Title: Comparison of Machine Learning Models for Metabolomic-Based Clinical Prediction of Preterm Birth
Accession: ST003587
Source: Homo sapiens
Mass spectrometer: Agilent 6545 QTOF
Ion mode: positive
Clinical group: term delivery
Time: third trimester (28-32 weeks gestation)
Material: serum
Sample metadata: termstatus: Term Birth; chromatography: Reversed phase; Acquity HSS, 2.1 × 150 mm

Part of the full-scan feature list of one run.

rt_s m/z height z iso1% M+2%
462 240.231 5.6e3 1 14 -
462 203.104 2.0e3 1 15 -
463 181.122 1.9e3 - - -
463 289.141 1.8e3 - - -
463 304.283 6.1e3 1 15 -
463 285.257 6.8e3 1 20 -
463 253.140 1.5e3 - - -
464 279.156 5.3e3 1 16 -
464 268.188 4.1e3 1 15 -
464 231.062 2.4e3 1 12 -
464 297.130 1.6e3 1 20 -
464 519.292 1.4e3 1 35 -
464 266.173 1.2e3 - - -
464 288.645 1.1e3 - - -
464 541.272 9.9e2 1 29 -
464 397.182 1.3e3 1 34 -
464 471.218 1.2e3 1 22 -
465 259.093 6.8e3 1 12 -
465 302.267 1.3e3 - - -
465 407.202 6.8e3 1 21 -
465 89.507 3.4e3 - - -
465 271.189 1.9e3 1 19 -
465 208.133 4.8e3 1 15 -
465 289.200 1.7e3 - - -
465 287.172 9.5e2 - - -
466 147.030 1.5e3 - - -
466 180.102 1.1e3 - - -
466 242.283 2.7e3 1 17 -
466 441.208 1.6e3 1 20 -
466 329.193 1.2e3 1 25 -
467 343.186 1.6e3 1 15 -
467 265.177 1.5e3 - - -
467 363.213 1.2e3 1 30 -
468 483.255 7.0e3 1 20 5
468 244.263 2.5e3 1 17 -
469 281.171 2.3e3 - - -
469 214.252 1.5e3 - - -
469 263.161 3.8e3 - - -
469 172.169 2.5e3 - - -
470 304.283 3.0e3 1 20 -
470 313.161 1.5e3 - - -
470 235.130 1.4e3 - - -
470 283.151 1.4e3 - - -
470 339.176 1.6e3 - - -
470 437.177 9.5e2 - - -
470 405.187 4.9e3 1 19 -
471 286.272 1.0e3 - - -
471 180.136 3.2e3 1 11 -
471 250.114 9.9e2 - - -
472 251.124 2.6e3 1 15 -
472 264.192 1.0e3 - - -
472 253.177 1.6e3 1 20 -
472 393.187 1.5e3 1 25 -
472 209.114 1.3e3 - - -
472 178.159 1.6e3 - - -
472 200.164 1.1e3 - - -
473 247.166 1.8e3 1 17 -
473 623.389 1.5e3 1 27 -
473 142.976 1.0e3 - - -
473 411.197 2.3e3 - - -
473 598.887 9.8e2 2 63 -
473 381.187 3.4e3 1 17 -
473 576.874 1.3e3 1 26 -
473 273.145 1.0e3 - - -
474 557.338 2.4e3 1 27 -
474 337.160 1.5e3 1 20 -
474 530.387 1.4e3 1 29 -
474 398.309 1.3e3 1 28 -
474 262.177 1.2e3 - - -
474 96.960 1.1e3 - - -
475 491.313 5.3e3 - - -
475 359.239 5.2e3 - - -
475 535.338 3.8e3 1 25 -
475 513.312 2.9e3 2 58 -
475 579.362 2.5e3 1 28 -
475 442.335 2.0e3 1 25 -
475 486.361 1.8e3 1 24 -
475 554.861 1.6e3 2 58 -
475 601.365 1.4e3 - - -
475 557.840 1.3e3 2 53 -
475 320.182 1.2e3 - - -
475 579.853 1.1e3 - - -
475 322.200 2.4e3 1 22 -
475 535.827 1.4e3 - - -
475 219.148 1.0e3 - - -
475 302.268 2.4e3 1 20 -
476 447.289 7.1e3 1 18 5
476 367.171 2.2e3 1 20 -
476 532.848 1.7e3 2 56 -
476 467.310 9.5e2 - - -
476 84.960 2.3e3 - - -
476 295.150 2.0e3 1 17 -
476 574.413 1.0e3 1 30 -
476 510.834 1.9e3 2 60 -
476 488.822 1.9e3 2 53 -
476 309.166 1.4e3 1 21 -
477 633.254 5.2e3 1 31 6
477 315.213 4.0e3 1 18 -
477 444.795 1.5e3 1 25 -
477 238.020 5.9e3 2 25 -
